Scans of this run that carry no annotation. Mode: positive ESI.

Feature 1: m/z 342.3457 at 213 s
[59.0631, 9999];
[342.3500, 3501];
[195.0407, 711];
[284.2953, 601];
[301.0766, 589];
[146.0602, 554];
[169.0366, 530];
[325.3100, 459];
[180.9770, 411]

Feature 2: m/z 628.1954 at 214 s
[371.1013, 9999];
[355.0679, 9613];
[628.1955, 5307];
[223.0646, 2486];
[267.0001, 2164];
[281.0547, 2080];
[445.1307, 1926];
[341.0107, 1741];
[445.1099, 1737];
[435.3799, 1669];
[341.0261, 1410];
[593.1712, 1410];
[429.1048, 1335];
[207.0309, 1159]

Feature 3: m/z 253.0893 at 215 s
[195.0358, 9999];
[116.9683, 7568];
[59.0627, 4004];
[253.0894, 1116];
[134.9783, 707]

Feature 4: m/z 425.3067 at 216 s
[425.3088, 9999];
[257.1177, 4787];
[313.1798, 4489];
[172.9824, 1732];
[244.9090, 1316];
[59.0621, 1293];
[323.2198, 1260];
[211.1133, 1222];
[295.1695, 1203];
[259.0109, 1083];
[321.0378, 1005];
[364.9878, 964];
[240.1550, 782];
[257.1337, 674]

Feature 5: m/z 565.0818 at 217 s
[371.0558, 9999];
[195.0344, 2066];
[329.0087, 1284];
[565.0840, 753];
[310.9900, 482];
[353.0476, 407]

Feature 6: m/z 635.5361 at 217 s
[635.5357, 9999];
[59.0617, 1348];
[355.2154, 629];
[594.1843, 407];
[573.2829, 400];
[618.4590, 312];
[617.4415, 311];
[600.3877, 307];
[577.4349, 301];
[575.3546, 300];
[573.1900, 300];
[195.0386, 292];
[617.5380, 207];
[163.1130, 160]

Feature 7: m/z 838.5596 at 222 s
[838.5533, 9999];
[820.5459, 1584];
[184.0729, 1454]

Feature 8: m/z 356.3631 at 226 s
[59.0621, 9999];
[356.3608, 5595];
[253.1441, 2270];
[298.3109, 1465];
[249.1861, 768];
[161.0955, 682]

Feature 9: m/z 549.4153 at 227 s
[540.9082, 9999];
[355.3003, 3163];
[89.0591, 3036];
[195.0323, 2930];
[489.2402, 2783];
[532.4197, 2097];
[195.0402, 2051];
[532.4752, 1936];
[532.4507, 1452];
[531.4286, 1450];
[237.0766, 1185];
[317.1040, 1121];
[237.0885, 969];
[487.3248, 926]

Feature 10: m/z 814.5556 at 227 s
[814.5537, 9999];
[796.5500, 2084];
[184.0741, 1589]

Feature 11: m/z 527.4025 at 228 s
[527.3951, 9999];
[510.3905, 3983];
[518.8898, 3097];
[327.2005, 3005];
[133.0856, 2498];
[177.1107, 2413];
[59.0640, 1741];
[89.0625, 1497];
[328.2117, 1186];
[385.3690, 1186];
[378.9874, 1176];
[518.9348, 1033];
[384.2298, 888];
[195.0452, 422]

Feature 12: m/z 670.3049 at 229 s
[653.2812, 9999];
[597.2206, 2566];
[670.3049, 1736];
[541.1494, 704]

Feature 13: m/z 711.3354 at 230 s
[711.3319, 9999];
[59.0629, 805];
[426.3162, 651];
[651.4271, 322];
[427.3156, 260];
[100.1133, 260];
[651.3821, 241];
[544.9537, 221];
[517.3445, 215];
[176.1362, 209];
[626.4246, 158];
[607.2970, 155];
[649.2839, 80];
[425.3405, 65]

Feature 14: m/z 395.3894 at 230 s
[378.2633, 9999];
[335.0463, 7284];
[59.0657, 7140];
[201.0499, 6116];
[232.9817, 5822];
[233.9878, 5708];
[201.0400, 5529];
[195.0338, 4634];
[251.0002, 3943];
[293.0032, 3406];
[71.0878, 3356];
[294.0126, 2561];
[150.0240, 2438];
[135.1205, 2313]

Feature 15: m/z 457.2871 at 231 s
[457.2888, 9999];
[401.2288, 9364];
[396.9928, 4258];
[232.9855, 4042];
[314.9872, 3491];
[345.1619, 2797];
[439.3690, 2137];
[293.0106, 1497];
[59.0617, 933];
[337.2299, 892];
[195.0288, 814];
[293.0443, 749];
[323.2294, 655];
[289.0958, 619]

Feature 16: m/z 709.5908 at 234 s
[425.3093, 9999];
[709.5931, 5097];
[692.5626, 2219];
[175.1307, 1039];
[233.1732, 879];
[117.0909, 541];
[291.2184, 449];
[700.9036, 413]

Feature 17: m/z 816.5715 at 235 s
[816.5681, 9999];
[798.5615, 1755];
[184.0731, 1537];
[676.4717, 88]

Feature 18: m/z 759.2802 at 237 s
[759.2810, 9999];
[371.0499, 4046];
[184.0717, 3139];
[281.0432, 1619];
[565.0739, 1548];
[329.0103, 1222];
[565.0974, 1068];
[504.1248, 757];
[195.0405, 753];
[59.0636, 716];
[592.9326, 656];
[699.3749, 535];
[147.0604, 409];
[371.0986, 389]

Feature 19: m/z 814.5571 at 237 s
[814.5545, 9999];
[184.0725, 1504];
[796.5486, 1033];
[620.1761, 64]

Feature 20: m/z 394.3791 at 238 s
[59.0629, 9999];
[394.3786, 4289];
[293.0046, 2600];
[232.9846, 2472];
[195.1192, 1057];
[377.3210, 864];
[377.2619, 720];
[377.2999, 668];
[250.9844, 654];
[311.0088, 560];
[150.0263, 558];
[229.9371, 530];
[293.0172, 444];
[89.0608, 435]

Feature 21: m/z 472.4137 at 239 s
[472.4070, 9999];
[437.3864, 4362];
[59.0623, 3701];
[413.2580, 1849];
[409.4071, 1732];
[430.2946, 1332];
[413.2785, 979];
[149.0224, 914];
[430.2492, 887];
[100.1092, 535];
[253.3007, 511];
[233.1587, 490];
[326.9552, 387];
[284.1377, 361]

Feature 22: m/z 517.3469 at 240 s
[517.3459, 9999];
[457.0042, 1318];
[457.2093, 1191];
[457.2965, 893];
[456.9315, 850];
[195.0340, 778];
[374.9487, 770];
[323.2273, 715];
[256.9628, 638];
[479.3494, 523];
[415.1808, 486];
[294.9985, 410];
[412.9787, 323];
[413.0131, 323]

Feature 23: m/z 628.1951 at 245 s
[371.1019, 9999];
[355.0707, 8822];
[628.1940, 4787];
[445.1188, 3034];
[223.0638, 2286];
[281.0508, 2024];
[266.9997, 2001];
[341.0179, 1835];
[429.0878, 1308];
[297.0816, 699];
[207.0327, 612];
[593.1592, 537];
[611.1824, 519]

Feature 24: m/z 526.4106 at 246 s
[526.4178, 9999];
[88.0763, 2380];
[327.1996, 2355];
[509.3931, 478];
[89.0585, 325];
[133.0852, 313];
[177.1098, 273];
[509.4255, 224];
[509.3586, 179];
[466.3268, 172];
[327.2255, 144];
[283.1726, 134];
[239.1499, 123];
[221.1496, 118]

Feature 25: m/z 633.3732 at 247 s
[195.0363, 9999];
[633.3648, 2446];
[116.9686, 901];
[597.4026, 697]

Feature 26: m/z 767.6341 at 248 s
[483.3539, 9999];
[767.6321, 5732];
[750.6037, 2856];
[175.1335, 734];
[233.1741, 621];
[117.0911, 517];
[291.2204, 464]

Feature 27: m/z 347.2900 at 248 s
[237.0848, 9999];
[139.0095, 3660];
[304.9871, 2760];
[195.0285, 1656];
[138.9824, 1397];
[287.0329, 1338];
[279.0882, 1320];
[118.9905, 1293];
[59.0636, 1215];
[195.0492, 1104];
[116.9686, 854];
[134.9786, 459]

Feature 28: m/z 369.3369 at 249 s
[324.3282, 9999];
[327.0890, 1263];
[59.0643, 829]

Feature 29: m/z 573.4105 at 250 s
[195.0319, 9999];
[59.0638, 7759];
[513.1877, 2802];
[513.2516, 2802];
[116.9686, 2228];
[556.4625, 2187];
[556.3509, 1459];
[538.4710, 1435];
[183.1987, 1255];
[185.1158, 421]

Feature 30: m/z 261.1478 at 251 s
[98.9763, 9999];
[158.9941, 3174];
[141.0026, 2334];
[160.0359, 1925];
[99.9801, 1857];
[200.0282, 1793];
[140.0081, 1650];
[201.0466, 1528];
[159.0290, 1199];
[160.0058, 802];
[54.9925, 752];
[217.0168, 747];
[118.0879, 551];
[201.0319, 539]

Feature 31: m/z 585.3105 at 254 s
[195.0353, 9999];
[116.9679, 1243];
[585.3102, 1064];
[372.2339, 472];
[524.9596, 412]

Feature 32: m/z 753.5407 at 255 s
[753.5405, 9999];
[695.4303, 3095];
[59.0630, 1137];
[695.4089, 853];
[736.5156, 502];
[693.3318, 487];
[709.3094, 394];
[693.1795, 195];
[693.4173, 195];
[196.1103, 155]

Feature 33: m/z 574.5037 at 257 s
[437.4334, 9999];
[465.4305, 4592];
[419.4238, 3679];
[539.4644, 3547];
[557.4686, 3491];
[557.4969, 3039];
[557.4493, 1703];
[465.4535, 1511];
[521.4409, 1066];
[59.0634, 1049];
[521.4587, 1034];
[369.3405, 951];
[401.4080, 723];
[437.4765, 592]

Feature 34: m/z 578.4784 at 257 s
[561.4882, 9999];
[578.4701, 4948];
[479.3781, 3899];
[543.4789, 1694];
[419.3489, 1097];
[525.4780, 875];
[560.4775, 817];
[461.3633, 800];
[479.4077, 796];
[391.3221, 719];
[281.2271, 640];
[520.4030, 497];
[100.1178, 491];
[449.3560, 482]

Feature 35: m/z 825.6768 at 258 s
[541.3935, 9999];
[825.6727, 6655];
[808.6517, 3064];
[175.1316, 840];
[233.1740, 613];
[117.0916, 451];
[291.2170, 420]

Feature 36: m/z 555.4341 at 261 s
[555.4363, 9999];
[59.0628, 2309];
[372.1054, 2228];
[356.0713, 1549];
[390.9845, 1431];
[538.4093, 1130];
[497.2672, 1086];
[409.0063, 788];
[371.1036, 777];
[495.2158, 743];
[217.0173, 738];
[355.0754, 734];
[280.2663, 652];
[304.8630, 583]

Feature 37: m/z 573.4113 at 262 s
[573.4064, 9999];
[195.0366, 3066];
[411.0394, 1137];
[59.0623, 834];
[513.2290, 730];
[556.4513, 450];
[513.2841, 432];
[453.2020, 406];
[225.1465, 358];
[449.7946, 304];
[116.9698, 297];
[555.4443, 141]

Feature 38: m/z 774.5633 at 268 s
[774.5566, 9999];
[756.5505, 9164];
[184.0734, 2822]

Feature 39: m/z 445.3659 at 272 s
[427.3521, 9999];
[427.3682, 7443];
[203.1058, 6098];
[165.0921, 5231];
[195.0384, 4036];
[151.0724, 3808];
[177.0883, 3651];
[221.1238, 3641];
[428.3631, 3603];
[296.9866, 3152];
[167.0688, 3127];
[231.1413, 2826];
[399.3600, 2418];
[399.3293, 2416]

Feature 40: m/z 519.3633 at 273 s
[519.3592, 9999];
[501.3565, 4319];
[59.0625, 1748];
[177.0516, 1703];
[361.3407, 1698];
[458.9893, 1044];
[501.3874, 955];
[195.0345, 936];
[347.2790, 757];
[460.2516, 697];
[396.8910, 647];
[501.3329, 637];
[459.3512, 522];
[325.2184, 440]

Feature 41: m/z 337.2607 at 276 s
[279.0941, 9999];
[59.0619, 1955];
[195.0415, 1582];
[201.0491, 1284];
[196.0358, 1268];
[174.9192, 1198];
[237.0920, 930];
[295.0349, 778];
[277.0222, 503];
[277.0381, 485]

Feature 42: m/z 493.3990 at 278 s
[493.3937, 9999];
[59.0628, 6464];
[238.9986, 4480];
[420.2220, 2971];
[476.3066, 2174];
[195.0341, 2024];
[364.1706, 1728];
[433.0247, 1695];
[432.9966, 1507];
[217.0194, 1334];
[476.2768, 1186];
[251.0518, 1148];
[433.0451, 1131];
[364.1899, 1037]

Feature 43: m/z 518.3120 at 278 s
[518.3137, 9999];
[360.3297, 7612];
[180.9788, 4389];
[100.1124, 2042];
[333.9089, 466]

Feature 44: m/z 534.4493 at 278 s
[195.0353, 9999];
[196.0424, 4733];
[534.4536, 4458];
[435.3449, 4306];
[100.1122, 3781];
[474.2354, 2330];
[197.0374, 1955];
[397.0422, 1896];
[439.1222, 1495];
[517.2576, 1217];
[116.9699, 1203];
[452.3799, 1012];
[435.3633, 745];
[243.2411, 556]

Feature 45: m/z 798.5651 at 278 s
[798.5607, 9999];
[184.0747, 2632];
[780.5722, 1470];
[780.5414, 1443];
[360.3188, 335];
[185.0811, 320];
[780.5072, 109];
[86.1016, 109]

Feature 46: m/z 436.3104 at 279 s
[436.3104, 9999];
[376.2885, 8271];
[419.1645, 7065];
[419.3170, 3476];
[149.0202, 1543];
[394.2966, 810];
[296.1912, 776];
[418.3299, 738];
[348.2607, 561];
[418.3545, 554];
[418.1736, 554];
[419.1939, 493];
[419.2315, 493];
[256.9585, 482]

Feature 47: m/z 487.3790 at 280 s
[445.3654, 9999];
[427.0118, 6993];
[59.0617, 4047];
[151.0859, 1510];
[445.3935, 1481];
[342.9243, 1300];
[165.0930, 1127];
[232.9802, 804];
[427.3588, 726];
[383.0704, 687];
[283.2465, 591]

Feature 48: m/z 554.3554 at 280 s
[217.0180, 9999];
[355.0695, 3838];
[478.3673, 2578];
[371.1031, 2507];
[371.0850, 1271];
[223.0598, 1211];
[281.0530, 1106];
[495.2251, 923];
[360.3246, 752];
[436.2978, 591];
[537.1587, 524];
[477.3453, 494];
[418.3457, 463];
[266.9986, 462]

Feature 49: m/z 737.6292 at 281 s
[425.3131, 9999];
[737.6245, 4101];
[720.5986, 2488];
[175.1328, 1039];
[720.6343, 753];
[233.1782, 630];
[291.2162, 500];
[117.0917, 495];
[543.3849, 412]

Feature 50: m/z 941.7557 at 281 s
[941.7615, 9999];
[657.4774, 8720];
[924.7335, 3735];
[175.1324, 790];
[233.1755, 758];
[291.2173, 477];
[349.2531, 368];
[883.5591, 358]

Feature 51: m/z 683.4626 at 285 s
[623.3200, 9999];
[624.4372, 6758];
[500.4486, 4108];
[622.3139, 3033];
[566.2534, 1440];
[511.2038, 1142];
[621.3116, 997];
[567.2535, 940];
[59.0655, 753];
[494.4003, 702];
[510.1903, 690];
[510.1722, 594];
[666.4525, 544];
[567.2719, 426]

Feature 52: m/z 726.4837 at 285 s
[726.4860, 9999];
[644.2915, 7250];
[709.4341, 900];
[709.4687, 832];
[643.2999, 421];
[708.3842, 420];
[709.5085, 360]

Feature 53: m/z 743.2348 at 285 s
[743.2421, 9999];
[123.0931, 1950];
[624.4275, 1442];
[683.4900, 1293];
[59.0638, 1288];
[122.0896, 729];
[447.2915, 697];
[683.5324, 646];
[565.1763, 196];
[447.3139, 174]

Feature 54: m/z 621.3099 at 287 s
[621.3065, 9999];
[509.1838, 6513];
[565.2463, 4177];
[453.1225, 2441];
[335.1770, 1639];
[279.1150, 1544];
[223.0523, 1431];
[271.2057, 1214];
[433.1535, 647];
[397.0595, 530];
[215.1433, 510];
[619.3135, 264]

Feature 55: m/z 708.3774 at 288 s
[708.3773, 9999];
[621.3099, 1470];
[88.0772, 1133];
[509.1827, 188];
[565.2493, 142];
[706.1168, 62]

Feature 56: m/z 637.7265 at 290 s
[621.3067, 9999];
[509.1842, 3901];
[565.2466, 3381];
[453.1230, 1404];
[335.1777, 1063];
[279.1150, 889];
[223.0526, 702];
[271.2063, 680]

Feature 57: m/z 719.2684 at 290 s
[719.2764, 9999];
[184.0740, 2280];
[659.2658, 184];
[701.5663, 154];
[701.5438, 115];
[325.0869, 102]

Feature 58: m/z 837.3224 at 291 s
[837.3136, 9999];
[643.2908, 9013];
[217.0190, 2085];
[719.2799, 562]

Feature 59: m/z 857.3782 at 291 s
[237.0834, 9999];
[857.3882, 3703];
[195.0353, 2232]

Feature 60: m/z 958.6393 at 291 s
[621.3101, 9999];
[958.6368, 5912];
[338.3412, 2619];
[565.2563, 1621];
[509.1844, 891];
[335.1707, 558];
[338.1433, 422]

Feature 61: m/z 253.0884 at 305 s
[195.0361, 9999];
[116.9680, 7509];
[59.0628, 3559];
[253.0899, 1286];
[134.9789, 577];
[88.9372, 401]

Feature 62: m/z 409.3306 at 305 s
[149.0222, 9999];
[165.0912, 9075];
[151.0750, 8136];
[177.0881, 7525];
[392.2887, 7264];
[163.0783, 6163];
[150.0286, 4731];
[307.2309, 4689];
[391.3172, 4585];
[247.1627, 4553];
[195.0382, 4316];
[251.1632, 4285];
[191.1047, 4271];
[179.1091, 4136]

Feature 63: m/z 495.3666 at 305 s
[419.3522, 9999];
[495.3646, 8891];
[153.0542, 2885];
[374.9967, 1543];
[125.0582, 872];
[169.0459, 703];
[405.3154, 481]

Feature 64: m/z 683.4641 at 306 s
[683.4628, 9999];
[507.4448, 1508];
[59.0606, 1286];
[269.2635, 366];
[59.0652, 343]

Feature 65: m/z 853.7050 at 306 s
[541.3937, 9999];
[853.6973, 5224];
[836.6790, 3767];
[175.1331, 924];
[233.1738, 795];
[291.2184, 632]

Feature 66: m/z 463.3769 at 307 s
[445.3662, 9999];
[399.3691, 4466];
[403.3582, 3368];
[417.3769, 2538];
[428.3771, 2443];
[177.0903, 2409];
[213.1286, 1632];
[125.0602, 1597];
[427.3610, 1284];
[167.0691, 1009];
[203.1202, 885];
[445.4030, 786];
[240.2166, 770];
[137.0587, 727]

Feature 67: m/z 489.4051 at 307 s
[237.0816, 9999];
[195.0370, 5122];
[429.3587, 4079];
[431.3559, 2868];
[59.0633, 1847];
[428.3723, 1482];
[295.1315, 1230];
[472.3383, 778];
[415.1848, 729];
[294.9953, 615]

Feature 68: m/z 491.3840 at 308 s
[59.0621, 9999];
[100.1145, 2048]

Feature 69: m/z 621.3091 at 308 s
[621.3120, 9999];
[509.1831, 2780];
[561.3414, 1821];
[565.2468, 1300];
[453.1252, 962];
[279.1190, 545];
[335.1781, 523];
[223.0520, 516];
[271.2048, 395];
[433.1503, 346];
[483.3120, 272];
[526.2123, 258];
[619.3079, 252];
[543.3539, 249]

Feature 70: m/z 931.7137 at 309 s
[871.4748, 9999];
[647.4426, 8500];
[931.7012, 5112];
[914.6863, 3488];
[914.7348, 1910];
[320.9352, 656];
[873.4818, 649];
[697.5519, 580];
[379.9972, 535];
[338.9377, 506];
[914.6248, 498];
[737.5450, 448];
[737.3802, 447];
[535.3212, 424]

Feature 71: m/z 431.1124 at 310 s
[237.0833, 9999];
[195.0364, 7636];
[116.9680, 1942];
[431.1116, 999];
[134.9740, 499]

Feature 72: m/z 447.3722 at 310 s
[195.0358, 9999];
[429.3906, 6835];
[253.0905, 5678];
[116.9685, 1662];
[59.0622, 1456];
[371.0474, 1131];
[389.0638, 862];
[371.0650, 495];
[134.9818, 467]

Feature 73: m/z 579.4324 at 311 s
[503.3779, 9999];
[579.4355, 7944];
[428.3590, 6928];
[487.3769, 3632];
[546.4461, 2724];
[137.0624, 1689];
[488.3862, 1573];
[487.3903, 1572];
[427.3576, 1472];
[503.4106, 1452];
[445.3743, 1366];
[462.4282, 1113];
[443.3632, 1090];
[307.2957, 908]

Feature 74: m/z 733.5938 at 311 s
[675.5422, 9999];
[184.0735, 3120];
[733.5916, 1440]

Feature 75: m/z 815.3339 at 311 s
[815.3328, 9999];
[195.0348, 8183];
[621.0396, 3108];
[603.0286, 2920];
[427.0140, 2217];
[564.3537, 1795];
[797.0728, 1505];
[219.1736, 1128];
[697.5056, 691];
[797.0411, 629];
[798.5348, 602];
[184.0752, 570];
[797.5309, 566];
[797.4700, 547]

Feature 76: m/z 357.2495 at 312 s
[357.2518, 9999];
[348.2514, 3950];
[162.9494, 2881];
[264.2730, 2021];
[340.3421, 1911];
[340.3606, 1720];
[236.2448, 1433];
[59.0652, 1114];
[118.9431, 904];
[296.9789, 714];
[118.9170, 678];
[104.1123, 634];
[340.3121, 573];
[217.0150, 458]

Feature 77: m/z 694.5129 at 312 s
[694.5200, 9999];
[579.5378, 8256];
[474.4590, 892];
[492.4729, 695];
[654.4044, 659];
[664.9746, 657];
[624.4224, 364]

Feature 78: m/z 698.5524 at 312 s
[639.4503, 9999];
[515.4625, 6735];
[514.4586, 1285];
[638.4533, 1183]

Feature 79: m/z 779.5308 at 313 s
[779.5283, 9999];
[697.5244, 8236];
[638.4438, 1311];
[514.4672, 1085];
[638.4681, 1074];
[719.2790, 647];
[719.3096, 539];
[748.5158, 477];
[675.2392, 348]

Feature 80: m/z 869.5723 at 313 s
[675.5401, 9999];
[184.0733, 1820]

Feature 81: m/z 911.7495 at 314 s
[599.4343, 9999];
[911.7486, 8544];
[894.7234, 3200];
[175.1329, 688];
[233.1753, 672];
[349.2590, 500];
[291.2188, 408]

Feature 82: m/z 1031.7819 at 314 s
[1031.7792, 9999];
[694.5241, 1063];
[1028.4836, 1035];
[969.4872, 754];
[927.5291, 492];
[837.5225, 350];
[697.5110, 320];
[698.5132, 213];
[697.5400, 213]

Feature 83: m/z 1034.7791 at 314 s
[697.5389, 9999];
[638.4445, 5134];
[514.4636, 3950];
[1034.7883, 3734];
[1004.5995, 2453];
[840.5578, 1683];
[697.5885, 1533]

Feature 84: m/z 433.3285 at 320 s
[433.3288, 9999];
[149.0248, 6113];
[239.0006, 3064];
[195.0344, 2688];
[289.1814, 2558];
[71.0876, 1744];
[85.1042, 1615];
[116.9643, 1597];
[237.0776, 1247];
[275.1622, 1056];
[239.0864, 1029];
[381.2503, 1017];
[293.1761, 966];
[141.1625, 773]

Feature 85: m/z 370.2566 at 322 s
[370.2563, 9999];
[162.9478, 3318];
[262.2592, 3078];
[361.2623, 2224];
[222.0227, 1626];
[240.0267, 976];
[353.3574, 888];
[353.3428, 444];
[176.1384, 418];
[294.1970, 405];
[121.0974, 347];
[112.1091, 334];
[352.3182, 296];
[104.1108, 241]

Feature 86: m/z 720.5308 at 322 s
[720.5381, 9999];
[184.0734, 868];
[500.4863, 767];
[500.5184, 738];
[518.4932, 660];
[691.0012, 537];
[690.9857, 499];
[100.1134, 464];
[621.3541, 449];
[185.0790, 381];
[621.3311, 374];
[616.1868, 298];
[428.3660, 248];
[680.4377, 209]

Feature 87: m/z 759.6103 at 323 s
[701.5580, 9999];
[184.0735, 3000]

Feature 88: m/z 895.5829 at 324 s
[701.5563, 9999];
[184.0737, 1555];
[895.5923, 1495]

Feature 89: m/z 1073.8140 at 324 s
[723.5343, 9999];
[1073.8101, 3181];
[664.4578, 1993];
[1011.4446, 942];
[724.5070, 886];
[540.4823, 726];
[724.5582, 664];
[1011.5142, 628];
[584.2465, 596];
[664.4797, 509];
[1015.6321, 472]

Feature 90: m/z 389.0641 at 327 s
[195.0358, 9999];
[116.9679, 2920];
[371.0544, 2112];
[389.0630, 712];
[134.9779, 420]

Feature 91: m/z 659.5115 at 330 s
[518.4878, 9999];
[659.5144, 8295];
[500.4770, 5419];
[641.5162, 4189];
[262.2490, 1786];
[599.4359, 1518];
[641.5555, 1396];
[624.4834, 1378];
[440.3783, 579];
[195.0359, 578];
[89.0745, 520];
[262.2623, 446]

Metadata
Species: Homo sapiens
Method: QTOF positive mode
Clinical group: treatment-resistant depression
Time: about 3 weeks, before tenth ECT
Material: blood plasma
Treatment: electroconvulsive therapy
Project: Metabolomics Workbench ST000775 - GNPS - Michigan Biomarkers for Refractory Depression (Bluebird) metabolomics pilot study
Repository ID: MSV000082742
